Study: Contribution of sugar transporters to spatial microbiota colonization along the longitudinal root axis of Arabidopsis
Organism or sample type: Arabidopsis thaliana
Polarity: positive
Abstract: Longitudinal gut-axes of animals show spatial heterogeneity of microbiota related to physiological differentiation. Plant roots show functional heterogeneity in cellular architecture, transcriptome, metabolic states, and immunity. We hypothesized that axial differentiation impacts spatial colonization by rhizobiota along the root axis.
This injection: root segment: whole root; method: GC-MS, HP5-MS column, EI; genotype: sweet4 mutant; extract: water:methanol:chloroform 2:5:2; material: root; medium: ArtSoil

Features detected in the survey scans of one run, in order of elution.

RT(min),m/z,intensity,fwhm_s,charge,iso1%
10.93,305.1,3.2e3,2,-,-
10.93,203.0,2.4e3,2,-,-
10.93,102.0,2.3e3,2,-,-
10.93,205.0,1.7e3,2,-,-
10.95,84.0,5.7e3,2,-,-
10.96,209.0,1.7e3,2,-,-
10.96,129.0,3.1e3,2,-,-
10.96,243.1,2.4e3,2,-,-
10.99,99.1,3.6e3,4,-,-
10.99,123.1,2.6e3,2,-,-
10.99,81.0,2.0e3,2,-,-
10.99,83.0,1.7e3,4,-,-
10.99,109.0,1.6e3,2,-,-
10.99,97.1,5.1e3,3,-,-
11.01,200.0,2.0e3,2,-,-
11.01,89.0,1.9e3,2,-,-
11.02,102.0,2.4e3,2,-,-
11.02,103.0,9.2e3,2,1,15
11.02,101.0,6.0e3,2,-,-
11.02,146.0,3.5e3,3,-,-
11.02,88.0,3.1e3,2,-,-
11.02,86.0,2.7e3,4,-,-
11.03,100.0,9.0e3,2,-,-
11.03,161.0,7.6e3,2,1,17
11.03,128.0,6.3e3,2,-,-
11.03,145.0,1.8e3,2,-,-
11.03,243.1,1.1e4,2,1,22
11.03,115.1,1.1e4,2,-,-
11.03,111.0,3.1e3,2,-,-
11.03,129.0,2.7e3,2,-,-
11.03,141.0,2.4e3,2,-,-
11.03,172.0,1.7e3,2,-,-
11.03,201.0,1.7e3,2,-,-
11.05,227.1,2.1e3,3,-,-
11.06,221.0,3.8e3,2,1,24
11.06,340.9,2.0e3,2,1,32
11.06,142.1,1.8e3,2,-,-
11.11,229.1,1.2e4,2,1,24
11.11,96.1,9.0e3,2,-,-
11.11,173.1,6.3e3,2,-,-
